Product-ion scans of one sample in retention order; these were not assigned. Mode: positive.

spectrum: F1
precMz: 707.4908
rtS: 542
moz: [707.4910]
i: [100]

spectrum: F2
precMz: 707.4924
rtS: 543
moz: [707.4924]
i: [100]

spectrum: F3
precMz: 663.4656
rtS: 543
moz: [663.4648, 663.2634]
i: [100, 1]

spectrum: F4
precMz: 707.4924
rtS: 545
moz: [707.4905]
i: [100]

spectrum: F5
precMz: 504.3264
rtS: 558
moz: [504.3283, 501.8263, 501.3708, 501.3232, 419.2259, 377.2137, 221.1401, 177.1130, 144.0785, 133.0858]
i: [100, 6, 7, 7, 5, 5, 4, 10, 8, 9]

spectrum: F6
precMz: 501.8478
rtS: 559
moz: [377.2123, 333.1890, 188.1069, 177.1114, 166.0903, 144.0777, 133.0871]
i: [30, 26, 27, 24, 55, 26, 100]

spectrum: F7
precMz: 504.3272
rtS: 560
moz: [504.3249, 502.3644, 501.8188, 501.3703, 188.1048, 177.1139, 166.0932, 144.0772]
i: [100, 8, 6, 6, 6, 7, 7, 9]

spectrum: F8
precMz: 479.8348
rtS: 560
moz: [427.2975, 419.2233, 377.2096, 283.1717, 177.1125, 144.0760, 133.0871]
i: [60, 51, 50, 49, 74, 95, 100]

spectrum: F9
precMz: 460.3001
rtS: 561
moz: [460.3018, 457.2812, 133.0905]
i: [100, 11, 11]

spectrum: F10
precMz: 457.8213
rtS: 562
moz: [455.3395, 437.2353, 377.2158, 333.1882, 177.1116, 166.0921]
i: [60, 63, 59, 63, 100, 60]

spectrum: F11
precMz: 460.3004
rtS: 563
moz: [460.2988, 458.2877, 457.7968, 457.2856, 437.2379]
i: [100, 5, 6, 7, 5]

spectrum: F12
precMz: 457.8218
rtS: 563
moz: [437.2374, 221.1366, 177.1148, 144.0788, 133.0881]
i: [74, 59, 98, 76, 100]

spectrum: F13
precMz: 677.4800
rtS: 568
moz: [677.4804]
i: [100]

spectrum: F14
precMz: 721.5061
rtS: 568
moz: [721.5054]
i: [100]

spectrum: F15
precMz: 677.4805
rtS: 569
moz: [677.4803]
i: [100]

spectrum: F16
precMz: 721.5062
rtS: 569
moz: [721.5060]
i: [100]

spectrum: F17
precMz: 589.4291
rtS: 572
moz: [589.4283]
i: [100]

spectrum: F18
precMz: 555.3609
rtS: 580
moz: [555.3604, 419.2279, 333.1862, 144.0811]
i: [100, 9, 5, 5]

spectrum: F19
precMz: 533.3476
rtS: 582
moz: [533.3481, 531.3889, 525.2827, 481.2503, 377.2133, 177.1148, 166.0873, 144.0798]
i: [100, 5, 3, 4, 4, 4, 3, 5]

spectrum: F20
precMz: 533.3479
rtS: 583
moz: [533.3463, 531.3879, 530.3450, 333.1860, 177.1127]
i: [100, 7, 4, 7, 6]

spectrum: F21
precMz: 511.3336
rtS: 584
moz: [511.3351, 481.2676, 377.2176, 333.1865, 177.1129, 144.0773, 133.0854]
i: [100, 5, 8, 9, 8, 6, 6]

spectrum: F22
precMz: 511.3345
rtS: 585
moz: [511.3338, 508.8259, 177.1138, 144.0773, 133.0876]
i: [100, 8, 6, 6, 7]

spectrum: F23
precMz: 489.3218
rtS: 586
moz: [489.3201, 487.3587, 486.8186, 481.2659, 377.2222, 333.1879, 221.1397, 166.0885, 144.0764]
i: [100, 3, 4, 3, 3, 4, 4, 4, 6]

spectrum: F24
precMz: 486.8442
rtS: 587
moz: [481.2631, 438.2384, 437.2385, 377.2209, 333.1926, 144.0775]
i: [57, 61, 52, 59, 92, 100]

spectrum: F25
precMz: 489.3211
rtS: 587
moz: [489.3206, 481.2584, 377.2115, 166.0875]
i: [100, 8, 9, 6]

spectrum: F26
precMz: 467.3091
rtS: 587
moz: [467.3087, 166.0886, 133.0875]
i: [100, 9, 5]

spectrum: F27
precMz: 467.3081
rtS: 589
moz: [467.3058, 377.2076, 333.1886, 144.0805]
i: [100, 7, 8, 5]

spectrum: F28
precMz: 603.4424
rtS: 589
moz: [603.4424, 601.4183]
i: [100, 4]

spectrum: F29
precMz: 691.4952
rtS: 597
moz: [691.4958]
i: [100]

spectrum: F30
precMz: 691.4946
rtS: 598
moz: [691.4952, 691.0497]
i: [100, 1]

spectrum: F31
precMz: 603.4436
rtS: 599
moz: [603.4435]
i: [100]

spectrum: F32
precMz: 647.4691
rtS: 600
moz: [647.4703]
i: [100]

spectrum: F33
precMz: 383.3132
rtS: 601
moz: [383.3127, 368.3865, 350.3793, 338.3812]
i: [100, 50, 15, 22]

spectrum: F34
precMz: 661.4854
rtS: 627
moz: [661.4874]
i: [100]

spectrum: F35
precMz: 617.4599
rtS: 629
moz: [617.4604]
i: [100]

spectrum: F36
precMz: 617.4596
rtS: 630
moz: [617.5874, 617.4597, 617.2733]
i: [1, 100, 1]

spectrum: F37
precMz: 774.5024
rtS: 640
moz: [774.5009, 421.2416, 232.1252, 188.1015, 177.1150, 166.0886, 144.0777, 133.0861]
i: [100, 5, 4, 6, 8, 4, 10, 9]

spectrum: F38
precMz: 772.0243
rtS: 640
moz: [772.0315, 513.3726, 421.2451, 377.2147, 221.1374, 188.1023, 177.1130, 144.0777, 133.0894]
i: [37, 34, 32, 82, 35, 91, 100, 88, 42]

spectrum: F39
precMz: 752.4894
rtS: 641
moz: [752.4872, 210.1236, 188.1063, 177.1126, 144.0773, 133.0852]
i: [100, 6, 5, 8, 10, 8]

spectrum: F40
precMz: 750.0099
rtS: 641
moz: [421.2314, 377.2131, 265.1592, 254.1421, 210.1119, 188.1008, 177.1117, 166.0900, 144.0778, 134.0898, 133.0888]
i: [47, 34, 33, 30, 30, 46, 100, 26, 65, 26, 61]

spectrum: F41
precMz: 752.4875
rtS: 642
moz: [752.4865, 377.2100, 166.0884, 144.0760, 133.0869]
i: [100, 4, 5, 7, 6]

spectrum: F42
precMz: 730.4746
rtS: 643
moz: [730.4753, 728.5013, 571.4041, 377.2100, 232.1259, 221.1393, 177.1121, 166.0889, 144.0781, 133.0878]
i: [100, 3, 3, 3, 4, 3, 6, 5, 5, 4]

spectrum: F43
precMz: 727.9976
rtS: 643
moz: [421.2321, 377.2132, 336.2504, 333.1859, 289.1595, 254.1413, 221.1374, 210.1171, 188.1057, 177.1116, 166.0901, 144.0789, 133.0885]
i: [22, 26, 23, 23, 22, 33, 39, 37, 44, 96, 78, 71, 100]

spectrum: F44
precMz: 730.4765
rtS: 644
moz: [730.4762, 728.4920, 701.3832, 465.2752, 377.2121, 333.1919, 287.1384, 188.0994, 177.1131, 166.0900, 144.0786, 133.0848]
i: [100, 5, 2, 2, 3, 3, 2, 4, 6, 6, 3, 6]

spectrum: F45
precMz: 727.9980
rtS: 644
moz: [463.2437, 377.2125, 333.1873, 221.1404, 210.1165, 188.1038, 177.1132, 166.0893, 144.0767, 133.0869, 117.0925]
i: [21, 26, 31, 27, 47, 25, 51, 100, 59, 65, 21]

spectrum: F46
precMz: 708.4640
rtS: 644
moz: [708.4620, 421.2448, 377.2163, 341.3429, 333.1904, 221.1361, 210.1186, 188.0990, 177.1120, 166.0897, 144.0803, 133.0878]
i: [100, 6, 4, 3, 4, 4, 5, 5, 3, 7, 3, 7]

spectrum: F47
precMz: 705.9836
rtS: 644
moz: [702.3804, 421.2427, 377.2160, 333.1912, 232.1268, 221.1363, 210.1198, 188.1017, 177.1134, 169.2002, 166.0907, 144.0780, 133.0873]
i: [26, 39, 42, 30, 23, 40, 25, 75, 100, 24, 62, 43, 56]

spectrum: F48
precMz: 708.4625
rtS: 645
moz: [708.4627, 421.2402, 419.2213, 377.2154, 333.1794, 287.1471, 221.1361, 210.1171, 188.1018, 177.1138, 166.0896, 144.0760, 133.0848, 131.0721]
i: [100, 2, 2, 3, 2, 2, 2, 3, 2, 4, 4, 6, 5, 2]

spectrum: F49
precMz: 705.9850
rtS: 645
moz: [469.3516, 421.2464, 377.2157, 333.1866, 276.1545, 221.1385, 210.1155, 188.1043, 177.1112, 166.0887, 155.0985, 144.0761, 133.0873, 117.0938]
i: [30, 31, 33, 28, 36, 42, 34, 54, 77, 72, 30, 100, 95, 23]

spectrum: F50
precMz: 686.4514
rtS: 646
moz: [686.4499, 513.3711, 463.2511, 421.2337, 419.2259, 380.7814, 377.2126, 210.1109, 188.1060, 177.1130, 166.0906, 144.0774, 134.0900, 133.0871]
i: [100, 2, 2, 2, 2, 2, 3, 2, 2, 3, 3, 4, 2, 7]

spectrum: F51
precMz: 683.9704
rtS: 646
moz: [601.4530, 569.3209, 377.2117, 333.1925, 221.1386, 210.1143, 199.1287, 188.1008, 177.1119, 166.0903, 158.0932, 144.0779, 134.0928, 133.0864]
i: [28, 25, 31, 28, 36, 34, 25, 53, 97, 41, 26, 100, 30, 95]

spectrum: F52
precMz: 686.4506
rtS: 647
moz: [686.4499, 421.2373, 377.2115, 336.2572, 333.1863, 232.1264, 221.1398, 210.1196, 188.1031, 177.1129, 175.0967, 166.0901, 144.0780, 133.0872]
i: [100, 1, 2, 1, 3, 2, 1, 1, 2, 4, 2, 3, 4, 4]

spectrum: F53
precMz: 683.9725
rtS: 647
moz: [422.2354, 419.2272, 377.2143, 333.1910, 265.1624, 221.1372, 188.1023, 178.1158, 177.1120, 166.0897, 146.0973, 144.0764, 133.0873, 131.0705]
i: [25, 23, 53, 28, 21, 52, 44, 21, 100, 66, 23, 73, 97, 24]

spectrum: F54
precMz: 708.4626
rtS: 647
moz: [708.4608, 333.1893, 177.1122]
i: [100, 5, 7]

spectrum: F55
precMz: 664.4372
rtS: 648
moz: [664.4358, 657.3591, 655.3571, 569.3194, 471.3310, 421.2422, 377.2152, 333.1870, 221.1380, 188.1032, 177.1120, 166.0889, 144.0788, 133.0867]
i: [100, 2, 1, 1, 1, 2, 4, 1, 2, 2, 4, 2, 3, 4]

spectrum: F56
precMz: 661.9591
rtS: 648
moz: [657.3611, 421.2416, 419.2263, 378.2079, 377.2105, 333.1871, 309.2800, 221.1383, 188.1065, 177.1118, 166.0915, 144.0774, 133.0869, 117.0932]
i: [22, 33, 31, 24, 35, 35, 28, 34, 34, 60, 78, 66, 100, 22]

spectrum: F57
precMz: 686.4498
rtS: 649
moz: [686.4517, 377.2095, 188.1008, 177.1101, 166.0919, 144.0779, 133.0843]
i: [100, 5, 7, 3, 5, 4, 4]

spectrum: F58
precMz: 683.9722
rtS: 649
moz: [441.3045, 377.2104, 221.1389, 188.1042, 177.1115, 166.0926, 144.0776, 133.0871]
i: [54, 53, 53, 62, 66, 67, 45, 100]

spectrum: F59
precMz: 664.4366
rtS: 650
moz: [664.4362, 613.3472, 421.2451, 419.2248, 377.2140, 333.1936, 309.2791, 289.1575, 221.1375, 188.1022, 177.1129, 166.0907, 144.0772, 133.0853]
i: [100, 1, 2, 1, 1, 2, 1, 1, 2, 3, 4, 3, 4, 5]

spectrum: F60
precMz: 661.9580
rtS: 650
moz: [659.4618, 421.2393, 419.2214, 377.2149, 333.1924, 287.1446, 232.1276, 221.1391, 210.1129, 188.1032, 177.1112, 166.0901, 144.0777, 133.0869]
i: [36, 24, 32, 58, 31, 30, 37, 37, 33, 24, 100, 56, 77, 72]

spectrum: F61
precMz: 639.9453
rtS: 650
moz: [455.3380, 421.2396, 377.2166, 333.1909, 310.2824, 309.2796, 283.2640, 232.1276, 221.1382, 188.1034, 177.1118, 166.0906, 144.0768, 133.0862]
i: [32, 40, 39, 35, 28, 33, 92, 26, 41, 42, 86, 48, 88, 100]

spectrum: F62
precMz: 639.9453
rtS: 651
moz: [637.5868, 421.2426, 377.2150, 333.1884, 310.2823, 309.2766, 284.2660, 283.2603, 221.1395, 188.1035, 177.1144, 166.0897, 144.0777, 133.0872]
i: [33, 32, 49, 31, 32, 27, 25, 47, 56, 42, 77, 77, 92, 100]

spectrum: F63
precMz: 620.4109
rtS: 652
moz: [620.4101, 613.3301, 567.2869, 421.2388, 419.2155, 377.2160, 333.1881, 210.1166, 188.1017, 177.1105, 166.0883, 144.0782, 133.0873]
i: [100, 2, 3, 2, 2, 4, 3, 2, 2, 3, 3, 2, 4]

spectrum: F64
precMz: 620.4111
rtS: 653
moz: [620.4105, 614.3302, 613.3384, 507.2804, 421.2414, 378.2155, 377.2115, 333.1913, 210.1194, 188.1028, 177.1124, 166.0897, 144.0776, 133.0873]
i: [100, 1, 2, 1, 2, 1, 2, 1, 1, 1, 3, 2, 4, 5]

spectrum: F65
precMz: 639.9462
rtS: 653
moz: [636.5959, 311.2964, 310.2842, 309.2784, 284.2659, 283.2657, 188.1043, 177.1127, 166.0915, 144.0750, 133.0885, 117.0883]
i: [42, 39, 34, 40, 55, 73, 58, 96, 86, 85, 100, 37]

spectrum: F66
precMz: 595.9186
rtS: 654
moz: [569.3109, 557.4012, 499.3632, 463.2407, 421.2399, 377.2155, 375.2033, 221.1393, 210.1191, 188.1024, 177.1129, 166.0895, 144.0769, 133.0866]
i: [30, 26, 22, 29, 28, 46, 30, 33, 31, 31, 59, 65, 35, 100]

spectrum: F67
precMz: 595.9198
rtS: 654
moz: [569.3170, 551.2971, 469.3424, 421.2419, 377.2145, 333.1895, 289.1618, 221.1346, 210.1125, 188.1028, 177.1123, 166.0892, 144.0771, 133.0860]
i: [31, 18, 18, 41, 43, 44, 20, 47, 16, 35, 90, 75, 100, 85]

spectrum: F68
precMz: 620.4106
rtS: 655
moz: [620.4097, 377.2154, 333.1885, 177.1138, 166.0907, 144.0770, 133.0876]
i: [100, 3, 2, 4, 5, 5, 6]

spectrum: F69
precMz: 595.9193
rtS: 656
moz: [527.3804, 485.3403, 421.2442, 377.2126, 333.1834, 289.1597, 265.1656, 188.1024, 177.1133, 166.0911, 155.0978, 144.0776, 134.0883, 133.0859]
i: [20, 22, 28, 35, 38, 23, 33, 35, 61, 60, 20, 50, 21, 100]

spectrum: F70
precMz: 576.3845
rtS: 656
moz: [576.3834, 422.2462, 421.2378, 377.2164, 210.1134, 177.1142, 166.0894, 133.0869]
i: [100, 5, 3, 4, 3, 4, 3, 4]

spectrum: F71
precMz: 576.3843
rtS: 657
moz: [576.3839, 570.3204, 569.3232, 422.2442, 421.2398, 419.2209, 377.2126, 333.1896, 221.1339, 177.1122, 166.0878, 144.0760, 134.0900, 133.0859]
i: [100, 2, 3, 1, 2, 2, 3, 2, 2, 4, 4, 7, 1, 3]

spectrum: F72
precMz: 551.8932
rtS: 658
moz: [481.2648, 421.2327, 378.2137, 333.1842, 221.1380, 177.1112, 166.0871, 144.0768, 133.0868]
i: [29, 34, 36, 53, 43, 39, 69, 100, 73]

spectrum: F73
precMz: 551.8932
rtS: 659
moz: [543.3892, 525.2859, 457.3157, 421.2412, 378.2130, 377.2175, 347.1674, 333.1873, 210.1193, 199.0947, 177.1135, 166.0910, 144.0782, 133.0872]
i: [17, 20, 15, 17, 16, 36, 16, 16, 15, 16, 67, 36, 100, 70]

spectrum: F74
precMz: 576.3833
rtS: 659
moz: [576.3831, 465.2629, 221.1429, 144.0778, 133.0868]
i: [100, 4, 7, 5, 5]

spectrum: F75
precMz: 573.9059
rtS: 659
moz: [571.4110, 569.3229, 177.1159, 166.0949, 144.0783, 133.0881]
i: [94, 55, 100, 68, 83, 77]

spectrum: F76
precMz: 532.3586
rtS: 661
moz: [532.3578, 529.3988, 525.2820, 507.2809, 455.3348, 333.1883, 289.1634, 221.1404, 210.1132, 177.1140, 166.0891, 144.0778, 133.0860]
i: [100, 2, 3, 2, 2, 3, 2, 3, 2, 4, 4, 6, 8]

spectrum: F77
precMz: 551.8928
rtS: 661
moz: [413.2869, 377.2165, 199.0932, 177.1094, 166.0900, 144.0775, 133.0852, 124.0823]
i: [38, 53, 49, 67, 66, 100, 69, 56]

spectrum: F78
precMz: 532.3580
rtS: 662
moz: [532.3576, 525.2877, 377.2094, 333.1871, 210.1163, 177.1159, 166.0913, 144.0779, 133.0866]
i: [100, 4, 4, 3, 2, 6, 6, 6, 6]

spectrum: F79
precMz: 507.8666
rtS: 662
moz: [177.1141, 144.0780, 133.0879]
i: [35, 100, 45]

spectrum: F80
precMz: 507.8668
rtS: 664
moz: [481.2544, 421.2391, 419.2246, 377.2203, 333.1884, 188.1050, 177.1132, 166.0885, 144.0783, 133.0875]
i: [36, 35, 36, 100, 61, 36, 73, 56, 44, 55]

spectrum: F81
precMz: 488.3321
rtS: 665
moz: [488.3331, 133.0871]
i: [100, 7]

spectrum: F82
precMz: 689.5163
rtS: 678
moz: [689.5172, 686.9526]
i: [100, 2]

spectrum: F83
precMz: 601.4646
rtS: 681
moz: [601.4645]
i: [100]

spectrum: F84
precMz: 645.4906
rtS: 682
moz: [645.4915, 643.4786]
i: [100, 5]

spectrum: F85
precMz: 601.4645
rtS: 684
moz: [601.4647, 601.3568]
i: [100, 2]

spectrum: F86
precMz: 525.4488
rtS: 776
moz: [525.4488, 523.6061, 523.4340]
i: [100, 5, 24]

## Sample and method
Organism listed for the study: Homo sapiens
Acquired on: maXis
Material: child mattress dust
Health: no asthma
Project: Mattress Dust
MassIVE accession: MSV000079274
